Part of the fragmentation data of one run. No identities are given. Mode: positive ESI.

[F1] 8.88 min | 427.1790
mz: 327.137, int: 162
mz: 328.146, int: 71
mz: 345.160, int: 1000
mz: 346.159, int: 160
mz: 347.162, int: 56
mz: 386.251, int: 46

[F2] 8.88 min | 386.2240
mz: 69.001, int: 99
mz: 83.084, int: 53
mz: 111.120, int: 80
mz: 120.085, int: 52
mz: 128.033, int: 1000
mz: 129.012, int: 93
mz: 129.021, int: 205
mz: 139.002, int: 106
mz: 156.029, int: 52
mz: 195.145, int: 43
mz: 208.064, int: 51
mz: 210.115, int: 436
mz: 221.158, int: 40
mz: 225.176, int: 47
mz: 231.151, int: 53
mz: 238.109, int: 85
mz: 256.117, int: 40
mz: 284.172, int: 44
mz: 300.179, int: 42
mz: 301.079, int: 42
mz: 305.886, int: 72
mz: 351.216, int: 42

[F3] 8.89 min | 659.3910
mz: 110.102, int: 80
mz: 141.094, int: 51
mz: 177.113, int: 46
mz: 190.097, int: 47
mz: 208.221, int: 56
mz: 251.117, int: 41
mz: 263.184, int: 85
mz: 265.159, int: 47
mz: 271.162, int: 41
mz: 289.224, int: 47
mz: 333.139, int: 47
mz: 333.202, int: 42
mz: 345.106, int: 44
mz: 361.153, int: 56
mz: 371.240, int: 56
mz: 403.135, int: 41
mz: 415.281, int: 46
mz: 447.215, int: 44
mz: 487.099, int: 47
mz: 516.287, int: 39
mz: 583.287, int: 73
mz: 591.415, int: 75
mz: 596.402, int: 49
mz: 600.741, int: 144
mz: 626.642, int: 263
mz: 637.163, int: 49
mz: 657.156, int: 47
mz: 659.400, int: 1000

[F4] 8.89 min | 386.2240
mz: 87.069, int: 97
mz: 109.101, int: 63
mz: 111.009, int: 248
mz: 125.104, int: 62
mz: 128.035, int: 1000
mz: 129.019, int: 217
mz: 129.036, int: 46
mz: 135.094, int: 43
mz: 135.120, int: 94
mz: 139.002, int: 106
mz: 147.120, int: 43
mz: 156.030, int: 84
mz: 159.121, int: 48
mz: 185.074, int: 74
mz: 185.087, int: 43
mz: 194.103, int: 46
mz: 210.111, int: 281
mz: 210.122, int: 105
mz: 211.119, int: 72
mz: 212.237, int: 123
mz: 215.072, int: 48
mz: 217.126, int: 65
mz: 221.225, int: 43
mz: 231.120, int: 43
mz: 261.134, int: 60
mz: 287.099, int: 67
mz: 323.160, int: 53
mz: 342.688, int: 44

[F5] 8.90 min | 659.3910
mz: 118.081, int: 329
mz: 127.075, int: 342
mz: 133.087, int: 329
mz: 210.152, int: 370
mz: 215.122, int: 370
mz: 228.102, int: 329
mz: 277.148, int: 342
mz: 283.177, int: 342
mz: 286.220, int: 589
mz: 349.133, int: 425
mz: 367.145, int: 849
mz: 367.166, int: 1000
mz: 380.148, int: 356
mz: 384.182, int: 452
mz: 389.165, int: 329
mz: 443.144, int: 329
mz: 450.307, int: 342
mz: 460.338, int: 384
mz: 499.273, int: 356
mz: 539.273, int: 356
mz: 547.353, int: 397
mz: 548.389, int: 342
mz: 570.240, int: 370
mz: 615.051, int: 712
mz: 637.857, int: 356
mz: 641.416, int: 438
mz: 650.404, int: 972
mz: 653.828, int: 452

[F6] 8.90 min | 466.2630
mz: 79.050, int: 45
mz: 81.063, int: 47
mz: 119.973, int: 45
mz: 121.069, int: 64
mz: 145.102, int: 64
mz: 223.116, int: 62
mz: 232.101, int: 62
mz: 232.120, int: 53
mz: 303.224, int: 49
mz: 325.272, int: 1000
mz: 325.291, int: 158
mz: 326.277, int: 83
mz: 326.289, int: 60
mz: 330.216, int: 57
mz: 345.154, int: 70
mz: 346.973, int: 60
mz: 362.266, int: 49
mz: 367.144, int: 88
mz: 367.167, int: 55
mz: 381.136, int: 57
mz: 383.209, int: 51
mz: 385.100, int: 49
mz: 403.288, int: 60
mz: 410.220, int: 49
mz: 419.335, int: 47
mz: 421.305, int: 55
mz: 425.237, int: 55
mz: 426.268, int: 80

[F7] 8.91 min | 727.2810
mz: 99.084, int: 60
mz: 155.134, int: 68
mz: 177.116, int: 182
mz: 256.205, int: 98
mz: 303.218, int: 65
mz: 313.276, int: 111
mz: 321.140, int: 81
mz: 337.233, int: 81
mz: 360.145, int: 62
mz: 367.149, int: 125
mz: 368.838, int: 87
mz: 383.127, int: 1000
mz: 385.126, int: 114
mz: 403.219, int: 81
mz: 415.432, int: 95
mz: 428.190, int: 71
mz: 457.202, int: 65
mz: 471.242, int: 149
mz: 539.225, int: 155
mz: 573.219, int: 79
mz: 665.321, int: 71
mz: 685.404, int: 90
mz: 687.232, int: 98
mz: 687.294, int: 65
mz: 688.359, int: 84
mz: 700.025, int: 65
mz: 717.852, int: 68
mz: 722.636, int: 87

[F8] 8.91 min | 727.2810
mz: 89.057, int: 52
mz: 121.067, int: 57
mz: 133.088, int: 42
mz: 224.171, int: 81
mz: 272.130, int: 79
mz: 344.127, int: 55
mz: 364.137, int: 42
mz: 367.159, int: 73
mz: 383.127, int: 1000
mz: 384.114, int: 43
mz: 384.124, int: 131
mz: 385.137, int: 57
mz: 475.701, int: 40
mz: 525.089, int: 47
mz: 531.310, int: 81
mz: 609.649, int: 42
mz: 686.427, int: 40
mz: 687.073, int: 40
mz: 691.403, int: 53
mz: 727.278, int: 69

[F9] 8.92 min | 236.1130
mz: 69.071, int: 52
mz: 91.057, int: 43
mz: 95.093, int: 161
mz: 109.101, int: 93
mz: 116.035, int: 97
mz: 125.034, int: 64
mz: 150.070, int: 62
mz: 163.154, int: 58
mz: 165.068, int: 89
mz: 166.074, int: 52
mz: 178.075, int: 50
mz: 180.087, int: 46
mz: 181.106, int: 56
mz: 189.007, int: 68
mz: 204.105, int: 85
mz: 206.103, int: 62
mz: 207.109, int: 375
mz: 208.086, int: 62
mz: 208.112, int: 470
mz: 209.111, int: 54
mz: 209.125, int: 120
mz: 220.109, int: 140
mz: 221.096, int: 91
mz: 221.121, int: 1000
mz: 221.132, int: 393
mz: 222.051, int: 50
mz: 222.120, int: 164
mz: 222.134, int: 108

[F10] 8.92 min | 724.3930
mz: 105.077, int: 91
mz: 198.145, int: 55
mz: 209.139, int: 81
mz: 227.107, int: 75
mz: 269.242, int: 91
mz: 318.241, int: 65
mz: 346.289, int: 104
mz: 361.145, int: 86
mz: 377.174, int: 104
mz: 389.159, int: 62
mz: 414.014, int: 83
mz: 429.212, int: 62
mz: 437.222, int: 60
mz: 475.252, int: 78
mz: 483.068, int: 68
mz: 499.278, int: 62
mz: 547.275, int: 94
mz: 554.296, int: 78
mz: 600.564, int: 57
mz: 615.246, int: 73
mz: 634.301, int: 60
mz: 660.780, int: 65
mz: 661.653, int: 169
mz: 664.375, int: 68
mz: 681.441, int: 60
mz: 683.329, int: 174
mz: 684.982, int: 57
mz: 724.394, int: 1000

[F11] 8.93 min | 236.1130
mz: 67.058, int: 85
mz: 71.054, int: 88
mz: 107.085, int: 112
mz: 113.940, int: 115
mz: 119.073, int: 65
mz: 123.078, int: 62
mz: 133.908, int: 71
mz: 147.125, int: 74
mz: 150.966, int: 71
mz: 152.063, int: 62
mz: 180.049, int: 97
mz: 193.090, int: 71
mz: 194.102, int: 124
mz: 204.080, int: 71
mz: 206.101, int: 165
mz: 207.106, int: 241
mz: 208.096, int: 94
mz: 208.111, int: 722
mz: 208.124, int: 156
mz: 209.125, int: 83
mz: 217.104, int: 65
mz: 218.196, int: 292
mz: 220.099, int: 85
mz: 220.112, int: 299
mz: 221.118, int: 1000
mz: 221.138, int: 127
mz: 222.121, int: 109
mz: 222.134, int: 183

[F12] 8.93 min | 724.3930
mz: 131.074, int: 100
mz: 133.089, int: 51
mz: 293.138, int: 68
mz: 295.153, int: 106
mz: 309.133, int: 47
mz: 331.078, int: 59
mz: 367.166, int: 112
mz: 381.265, int: 44
mz: 407.240, int: 47
mz: 412.233, int: 61
mz: 412.694, int: 61
mz: 444.332, int: 47
mz: 473.763, int: 44
mz: 512.287, int: 53
mz: 519.240, int: 64
mz: 531.252, int: 51
mz: 539.295, int: 70
mz: 565.212, int: 47
mz: 626.354, int: 68
mz: 635.323, int: 91
mz: 664.241, int: 47
mz: 667.331, int: 53
mz: 685.323, int: 51
mz: 688.910, int: 47
mz: 692.303, int: 55
mz: 706.261, int: 47
mz: 707.383, int: 51
mz: 724.401, int: 1000

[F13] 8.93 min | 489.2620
mz: 190.086, int: 250
mz: 233.114, int: 257
mz: 241.164, int: 375
mz: 246.058, int: 368
mz: 271.177, int: 451
mz: 273.193, int: 479
mz: 278.112, int: 271
mz: 296.076, int: 194
mz: 297.720, int: 229
mz: 310.269, int: 181
mz: 320.168, int: 201
mz: 323.171, int: 319
mz: 327.197, int: 188
mz: 366.145, int: 264
mz: 383.200, int: 181
mz: 386.116, int: 250
mz: 397.205, int: 201
mz: 401.175, int: 194
mz: 402.226, int: 944
mz: 403.232, int: 1000
mz: 403.259, int: 229
mz: 404.233, int: 181
mz: 408.139, int: 791
mz: 431.321, int: 188
mz: 449.137, int: 194
mz: 469.939, int: 194
mz: 472.232, int: 229
mz: 472.287, int: 229

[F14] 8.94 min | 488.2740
mz: 111.081, int: 68
mz: 119.098, int: 40
mz: 148.053, int: 73
mz: 167.127, int: 95
mz: 186.119, int: 47
mz: 187.111, int: 48
mz: 208.072, int: 40
mz: 215.189, int: 45
mz: 229.161, int: 87
mz: 295.993, int: 43
mz: 315.167, int: 78
mz: 345.208, int: 52
mz: 361.211, int: 50
mz: 365.099, int: 47
mz: 375.146, int: 47
mz: 377.279, int: 47
mz: 382.369, int: 63
mz: 389.128, int: 43
mz: 402.226, int: 1000
mz: 402.255, int: 52
mz: 403.234, int: 150
mz: 407.142, int: 77
mz: 408.138, int: 92
mz: 427.328, int: 63
mz: 445.302, int: 89
mz: 447.202, int: 55
mz: 471.304, int: 63
mz: 488.271, int: 103

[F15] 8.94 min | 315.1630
mz: 109.105, int: 541
mz: 131.083, int: 377
mz: 143.093, int: 705
mz: 149.084, int: 328
mz: 158.113, int: 902
mz: 161.131, int: 344
mz: 165.139, int: 541
mz: 171.079, int: 377
mz: 175.143, int: 393
mz: 178.069, int: 1000
mz: 186.089, int: 328
mz: 186.099, int: 459
mz: 187.111, int: 394
mz: 187.124, int: 672
mz: 193.056, int: 328
mz: 193.172, int: 459
mz: 195.113, int: 721
mz: 205.114, int: 344
mz: 209.038, int: 361
mz: 216.141, int: 459
mz: 225.166, int: 361
mz: 231.131, int: 443
mz: 236.156, int: 394
mz: 244.128, int: 328
mz: 245.194, int: 443
mz: 256.201, int: 623
mz: 267.027, int: 328
mz: 299.079, int: 656

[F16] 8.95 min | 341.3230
mz: 72.079, int: 168
mz: 81.070, int: 126
mz: 100.082, int: 640
mz: 123.048, int: 168
mz: 128.117, int: 215
mz: 159.008, int: 204
mz: 164.057, int: 142
mz: 183.112, int: 121
mz: 192.138, int: 121
mz: 199.118, int: 189
mz: 214.129, int: 121
mz: 238.143, int: 199
mz: 241.164, int: 183
mz: 260.175, int: 278
mz: 282.183, int: 173
mz: 282.283, int: 443
mz: 296.296, int: 231
mz: 296.332, int: 1000
mz: 296.351, int: 168
mz: 297.183, int: 126
mz: 297.345, int: 341
mz: 300.201, int: 189
mz: 306.073, int: 168
mz: 310.311, int: 131
mz: 324.320, int: 391
mz: 324.330, int: 848
mz: 339.331, int: 136
mz: 341.322, int: 305

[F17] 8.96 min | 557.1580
mz: 77.041, int: 897
mz: 105.068, int: 621
mz: 161.070, int: 500
mz: 192.062, int: 431
mz: 196.022, int: 707
mz: 207.070, int: 742
mz: 215.127, int: 414
mz: 254.090, int: 603
mz: 263.106, int: 897
mz: 266.173, int: 431
mz: 293.180, int: 742
mz: 295.315, int: 586
mz: 309.174, int: 431
mz: 310.356, int: 414
mz: 335.145, int: 431
mz: 346.174, int: 931
mz: 359.912, int: 965
mz: 381.194, int: 517
mz: 386.153, int: 431
mz: 400.257, int: 500
mz: 412.325, int: 534
mz: 438.243, int: 466
mz: 463.753, int: 897
mz: 469.262, int: 845
mz: 483.219, int: 431
mz: 498.763, int: 448
mz: 512.247, int: 1000
mz: 514.305, int: 448

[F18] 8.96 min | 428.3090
mz: 97.097, int: 140
mz: 120.083, int: 127
mz: 127.097, int: 237
mz: 131.090, int: 167
mz: 137.068, int: 364
mz: 138.097, int: 1000
mz: 139.081, int: 197
mz: 156.103, int: 385
mz: 157.109, int: 223
mz: 175.115, int: 180
mz: 196.100, int: 149
mz: 197.123, int: 175
mz: 207.073, int: 162
mz: 224.971, int: 162
mz: 259.139, int: 123
mz: 260.155, int: 232
mz: 267.269, int: 412
mz: 271.092, int: 184
mz: 284.239, int: 145
mz: 291.166, int: 219
mz: 313.178, int: 188
mz: 315.244, int: 158
mz: 347.255, int: 145
mz: 355.153, int: 210
mz: 371.165, int: 180
mz: 410.260, int: 123
mz: 410.333, int: 412
mz: 428.315, int: 256

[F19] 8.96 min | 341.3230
mz: 72.041, int: 82
mz: 93.990, int: 91
mz: 100.079, int: 161
mz: 102.991, int: 59
mz: 105.075, int: 102
mz: 119.057, int: 54
mz: 123.115, int: 54
mz: 126.093, int: 57
mz: 129.113, int: 129
mz: 133.083, int: 66
mz: 148.121, int: 57
mz: 158.113, int: 66
mz: 163.040, int: 54
mz: 163.082, int: 98
mz: 198.100, int: 66
mz: 202.156, int: 57
mz: 226.225, int: 125
mz: 227.119, int: 57
mz: 242.289, int: 54
mz: 255.109, int: 57
mz: 282.279, int: 77
mz: 296.309, int: 66
mz: 296.333, int: 563
mz: 297.343, int: 149
mz: 324.267, int: 84
mz: 324.331, int: 1000
mz: 325.319, int: 57
mz: 325.339, int: 161

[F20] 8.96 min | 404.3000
mz: 91.056, int: 61
mz: 107.084, int: 106
mz: 118.085, int: 123
mz: 126.091, int: 90
mz: 129.093, int: 66
mz: 164.040, int: 54
mz: 198.121, int: 68
mz: 247.136, int: 146
mz: 271.102, int: 68
mz: 276.845, int: 61
mz: 277.211, int: 54
mz: 278.058, int: 66
mz: 279.172, int: 76
mz: 283.260, int: 1000
mz: 283.274, int: 854
mz: 284.264, int: 156
mz: 284.280, int: 118
mz: 299.180, int: 54
mz: 302.212, int: 66
mz: 317.247, int: 78
mz: 322.189, int: 59
mz: 322.300, int: 52
mz: 323.157, int: 52
mz: 324.165, int: 54
mz: 341.213, int: 87
mz: 357.231, int: 52
mz: 358.347, int: 57
mz: 359.202, int: 85

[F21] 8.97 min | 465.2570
mz: 93.070, int: 279
mz: 109.102, int: 213
mz: 117.079, int: 230
mz: 135.117, int: 205
mz: 149.134, int: 238
mz: 151.072, int: 197
mz: 175.151, int: 262
mz: 179.068, int: 295
mz: 185.138, int: 205
mz: 193.119, int: 197
mz: 249.177, int: 1000
mz: 285.116, int: 197
mz: 301.169, int: 369
mz: 302.256, int: 246
mz: 317.200, int: 238
mz: 345.301, int: 238
mz: 366.193, int: 262
mz: 367.155, int: 205
mz: 383.157, int: 344
mz: 384.234, int: 730
mz: 387.346, int: 311
mz: 403.327, int: 238
mz: 405.240, int: 615
mz: 410.191, int: 328
mz: 423.169, int: 230
mz: 424.105, int: 246
mz: 425.241, int: 393
mz: 447.297, int: 320

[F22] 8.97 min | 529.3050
mz: 120.971, int: 109
mz: 149.083, int: 142
mz: 159.115, int: 138
mz: 163.077, int: 134
mz: 208.073, int: 125
mz: 225.114, int: 92
mz: 277.161, int: 100
mz: 324.206, int: 96
mz: 331.180, int: 150
mz: 345.248, int: 88
mz: 357.160, int: 167
mz: 370.683, int: 92
mz: 400.203, int: 142
mz: 414.080, int: 271
mz: 417.199, int: 556
mz: 419.353, int: 180
mz: 421.117, int: 104
mz: 424.334, int: 196
mz: 429.217, int: 96
mz: 438.171, int: 121
mz: 447.158, int: 284
mz: 454.042, int: 134
mz: 458.344, int: 276
mz: 462.182, int: 113
mz: 485.284, int: 100
mz: 489.040, int: 100
mz: 507.942, int: 447
mz: 529.311, int: 1000

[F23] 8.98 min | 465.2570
mz: 93.068, int: 346
mz: 154.106, int: 333
mz: 159.115, int: 259
mz: 161.100, int: 259
mz: 190.175, int: 556
mz: 246.167, int: 346
mz: 254.159, int: 1000
mz: 263.176, int: 272
mz: 299.014, int: 395
mz: 317.150, int: 407
mz: 324.196, int: 333
mz: 355.240, int: 296
mz: 358.165, int: 407
mz: 363.218, int: 284
mz: 365.280, int: 383
mz: 366.252, int: 358
mz: 367.285, int: 309
mz: 393.200, int: 481
mz: 406.268, int: 420
mz: 408.435, int: 272
mz: 421.386, int: 333
mz: 424.187, int: 259
mz: 435.346, int: 296
mz: 446.361, int: 259
mz: 447.263, int: 346
mz: 447.302, int: 346
mz: 447.327, int: 432
mz: 447.356, int: 333

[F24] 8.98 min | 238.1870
mz: 79.054, int: 455
mz: 81.035, int: 205
mz: 81.068, int: 364
mz: 91.054, int: 261
mz: 96.095, int: 1000
mz: 105.002, int: 227
mz: 105.072, int: 227
mz: 109.025, int: 239
mz: 117.070, int: 341
mz: 118.056, int: 341
mz: 123.113, int: 205
mz: 131.079, int: 216
mz: 133.105, int: 227
mz: 138.133, int: 716
mz: 149.057, int: 227
mz: 165.065, int: 205
mz: 166.128, int: 239
mz: 167.068, int: 318
mz: 183.056, int: 227
mz: 183.120, int: 239
mz: 191.078, int: 227
mz: 197.133, int: 375
mz: 208.079, int: 250
mz: 208.110, int: 273
mz: 209.045, int: 625
mz: 210.091, int: 386
mz: 220.147, int: 682
mz: 222.123, int: 239

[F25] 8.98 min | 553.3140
mz: 109.060, int: 66
mz: 158.974, int: 55
mz: 215.139, int: 59
mz: 239.849, int: 59
mz: 277.197, int: 55
mz: 289.060, int: 46
mz: 295.134, int: 61
mz: 300.144, int: 55
mz: 318.276, int: 50
mz: 321.140, int: 48
mz: 347.171, int: 72
mz: 365.276, int: 85
mz: 383.140, int: 83
mz: 387.296, int: 50
mz: 415.313, int: 70
mz: 423.262, int: 59
mz: 482.265, int: 48
mz: 486.748, int: 55
mz: 508.242, int: 107
mz: 512.242, int: 98
mz: 513.253, int: 101
mz: 513.347, int: 59
mz: 518.328, int: 52
mz: 518.373, int: 94
mz: 525.276, int: 98
mz: 535.441, int: 61
mz: 536.317, int: 120
mz: 553.320, int: 1000

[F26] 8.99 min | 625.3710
mz: 99.050, int: 166
mz: 140.070, int: 137
mz: 151.080, int: 143
mz: 166.118, int: 114
mz: 201.170, int: 126
mz: 248.211, int: 337
mz: 253.163, int: 120
mz: 259.211, int: 120
mz: 276.186, int: 172
mz: 307.144, int: 378
mz: 317.205, int: 126
mz: 338.123, int: 154
mz: 386.169, int: 286
mz: 444.675, int: 280
mz: 479.179, int: 149
mz: 499.252, int: 257
mz: 503.733, int: 143
mz: 506.229, int: 120
mz: 517.268, int: 172
mz: 529.850, int: 395
mz: 584.930, int: 120
mz: 589.388, int: 137
mz: 591.270, int: 263
mz: 608.337, int: 126
mz: 608.500, int: 160
mz: 611.977, int: 137
mz: 620.659, int: 143
mz: 625.364, int: 1000

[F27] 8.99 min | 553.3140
mz: 126.055, int: 663
mz: 153.132, int: 465
mz: 194.116, int: 325
mz: 218.208, int: 930
mz: 242.132, int: 337
mz: 261.065, int: 314
mz: 261.144, int: 570
mz: 274.083, int: 384
mz: 291.207, int: 372
mz: 295.237, int: 325
mz: 319.168, int: 325
mz: 334.096, int: 302
mz: 353.273, int: 314
mz: 359.146, int: 523
mz: 361.211, int: 337
mz: 366.111, int: 325
mz: 399.251, int: 1000
mz: 426.719, int: 291
mz: 445.806, int: 349
mz: 453.134, int: 314
mz: 455.228, int: 314
mz: 456.063, int: 418
mz: 481.259, int: 325
mz: 491.329, int: 360
mz: 498.012, int: 337
mz: 509.336, int: 407
mz: 513.153, int: 325
mz: 524.264, int: 337

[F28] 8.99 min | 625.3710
mz: 111.084, int: 277
mz: 129.061, int: 341
mz: 177.091, int: 308
mz: 192.113, int: 319
mz: 192.184, int: 266
mz: 203.193, int: 564
mz: 222.099, int: 330
mz: 283.224, int: 351
mz: 293.178, int: 394
mz: 295.146, int: 298
mz: 303.201, int: 298
mz: 305.915, int: 394
mz: 310.227, int: 298
mz: 312.287, int: 373
mz: 353.246, int: 500
mz: 364.200, int: 255
mz: 367.166, int: 436
mz: 371.220, int: 436
mz: 375.260, int: 468
mz: 382.146, int: 351
mz: 383.993, int: 266
mz: 426.255, int: 277
mz: 474.213, int: 287
mz: 494.276, int: 1000
mz: 527.164, int: 277
mz: 543.645, int: 287
mz: 563.099, int: 266
mz: 585.284, int: 660

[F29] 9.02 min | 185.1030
mz: 79.060, int: 137
mz: 84.958, int: 47
mz: 91.053, int: 360
mz: 100.084, int: 52
mz: 100.964, int: 43
mz: 102.927, int: 54
mz: 102.957, int: 45
mz: 105.065, int: 45
mz: 105.076, int: 191
mz: 107.083, int: 52
mz: 128.059, int: 377
mz: 129.064, int: 54
mz: 129.072, int: 110
mz: 130.068, int: 40
mz: 141.069, int: 428
mz: 141.078, int: 135
mz: 142.079, int: 1000
mz: 143.044, int: 47
mz: 144.091, int: 54
mz: 152.062, int: 40
mz: 156.090, int: 280
mz: 157.097, int: 174
mz: 157.106, int: 160
mz: 171.108, int: 52
mz: 185.099, int: 43

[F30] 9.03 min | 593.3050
mz: 239.138, int: 50
mz: 289.163, int: 96
mz: 325.173, int: 70
mz: 326.167, int: 49
mz: 327.155, int: 1000
mz: 327.167, int: 475
mz: 328.151, int: 46
mz: 392.220, int: 41
mz: 420.210, int: 44
mz: 421.209, int: 40
mz: 516.300, int: 46

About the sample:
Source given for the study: cover crops
Study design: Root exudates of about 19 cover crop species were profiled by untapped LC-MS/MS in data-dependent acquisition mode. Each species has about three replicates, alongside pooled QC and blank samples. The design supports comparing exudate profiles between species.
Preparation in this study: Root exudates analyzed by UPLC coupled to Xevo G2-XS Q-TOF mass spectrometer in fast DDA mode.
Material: root exudate
Dataset: CoverCrop RootExudates LCMS/MS DDA
Accession: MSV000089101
